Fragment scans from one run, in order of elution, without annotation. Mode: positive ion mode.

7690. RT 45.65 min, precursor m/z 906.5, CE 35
strong (>30%): 562.8 571.1 585.1 615.2 744.0 763.5 777.2 782.4 862.4 880.6

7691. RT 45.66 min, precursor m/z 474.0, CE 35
strong (>30%): 162.0 255.1
medium (5-30%): 144.9 214.9 236.9 259.9 335.0 336.0 353.0 456.3

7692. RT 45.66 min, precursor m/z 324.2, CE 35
strong (>30%): 268.1
weak (<5%): 212.1 306.2

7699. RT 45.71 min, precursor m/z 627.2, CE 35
strong (>30%): 303.1 465.1
medium (5-30%): 447.2 464.5 610.2
weak (<5%): 463.1 493.1 536.8 601.6 608.6

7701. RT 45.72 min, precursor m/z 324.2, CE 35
strong (>30%): 268.1
weak (<5%): 212.2

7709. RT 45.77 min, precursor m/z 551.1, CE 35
strong (>30%): 303.0
weak (<5%): 345.1 533.1

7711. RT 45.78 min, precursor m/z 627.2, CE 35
strong (>30%): 303.1 465.0
weak (<5%): 364.0 399.1 446.9 496.9 581.4 598.2 608.4 609.1

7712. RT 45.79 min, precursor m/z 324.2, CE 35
strong (>30%): 268.1
weak (<5%): 212.0 306.2

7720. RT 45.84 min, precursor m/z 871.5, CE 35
strong (>30%): 269.2 287.2 431.3 709.3
medium (5-30%): 251.2 395.3 413.2 419.2 563.2 565.1

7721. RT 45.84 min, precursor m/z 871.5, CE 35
strong (>30%): 269.2 287.2 431.3 709.2
medium (5-30%): 395.4 413.2 419.2 563.3 565.2 593.3

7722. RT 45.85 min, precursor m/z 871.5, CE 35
strong (>30%): 269.2 431.2 709.2 710.3 711.2
medium (5-30%): 287.2 288.2 415.3 432.3 433.3

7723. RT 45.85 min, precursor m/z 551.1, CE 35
strong (>30%): 303.1
weak (<5%): 345.1 533.1

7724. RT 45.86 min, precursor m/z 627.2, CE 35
strong (>30%): 303.0 465.0
medium (5-30%): 265.0 609.2
weak (<5%): 205.1 345.2 398.9 401.2 447.0 529.2

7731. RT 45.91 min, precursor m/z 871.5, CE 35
strong (>30%): 287.2 431.3 709.4
medium (5-30%): 251.1 269.2 395.3 413.2 419.2 563.2 565.1

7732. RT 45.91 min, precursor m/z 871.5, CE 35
strong (>30%): 287.2 431.2 709.2
medium (5-30%): 269.2 395.3 413.2 419.3 563.3 565.3 593.2

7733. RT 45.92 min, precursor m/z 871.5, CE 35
strong (>30%): 269.2 270.2 287.2 432.2 433.3 564.4 709.2 710.3 711.4
medium (5-30%): 288.2

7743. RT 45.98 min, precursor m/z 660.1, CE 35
strong (>30%): 531.0
medium (5-30%): 219.1 428.1 585.0
weak (<5%): 202.0 255.0 348.1 642.1

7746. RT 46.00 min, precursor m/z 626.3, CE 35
strong (>30%): 205.0 265.0 401.1
medium (5-30%): 217.1 235.0 247.0 383.3 593.4 606.1 608.1

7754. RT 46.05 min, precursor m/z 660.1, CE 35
strong (>30%): 531.0
medium (5-30%): 219.0 348.2 428.0 585.0
weak (<5%): 202.0 255.1 642.1

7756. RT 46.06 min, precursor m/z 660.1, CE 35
strong (>30%): 531.0 532.0
medium (5-30%): 219.0 220.1 348.0 428.0 429.0 585.0 586.1
weak (<5%): 349.2

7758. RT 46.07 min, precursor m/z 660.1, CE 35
strong (>30%): 533.0
medium (5-30%): 219.1 255.0 430.0 530.9 532.0 587.1
weak (<5%): 348.1 586.2 643.9

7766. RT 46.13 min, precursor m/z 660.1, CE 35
strong (>30%): 531.1
medium (5-30%): 219.1 428.0 585.0
weak (<5%): 202.1 255.1 348.2 352.8 642.1

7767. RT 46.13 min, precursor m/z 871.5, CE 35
strong (>30%): 287.1 330.1 431.3 688.1 709.3
medium (5-30%): 269.0 413.2 563.2 565.2 710.4

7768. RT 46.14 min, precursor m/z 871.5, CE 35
strong (>30%): 330.1 331.1 688.4 689.4 710.3
medium (5-30%): 431.1 543.0 565.2 711.3 784.4

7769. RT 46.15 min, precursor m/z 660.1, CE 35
strong (>30%): 530.9 532.0
medium (5-30%): 219.0 428.0 429.1 586.1
weak (<5%): 220.0 348.1 585.2 622.0

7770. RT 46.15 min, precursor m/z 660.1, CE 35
strong (>30%): 533.1
medium (5-30%): 219.1 532.0 586.2 587.1
weak (<5%): 202.0 255.0 430.0 531.1 644.0

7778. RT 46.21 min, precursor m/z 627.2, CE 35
strong (>30%): 303.1 465.1
medium (5-30%): 345.2 609.0
weak (<5%): 447.2 567.1 590.9 612.5

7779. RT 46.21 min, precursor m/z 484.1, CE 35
strong (>30%): 452.1
weak (<5%): 322.8 340.0 465.8 466.4

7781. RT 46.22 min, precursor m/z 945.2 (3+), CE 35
strong (>30%): 720.0 793.3 920.4 1020.3 1102.8 1122.2 1127.2 1130.2 1165.6 1206.6

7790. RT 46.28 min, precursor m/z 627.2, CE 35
strong (>30%): 303.1 465.1
weak (<5%): 345.3 429.2 447.1 497.2 591.2 609.0

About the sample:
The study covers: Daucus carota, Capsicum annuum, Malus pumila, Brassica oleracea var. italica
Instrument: LTQ-FT (Thermo Fisher Scientific)
Run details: tissue: peeled bulb; isolate: KDRI2022_SE62_KP012; organism: Allium cepa
Study: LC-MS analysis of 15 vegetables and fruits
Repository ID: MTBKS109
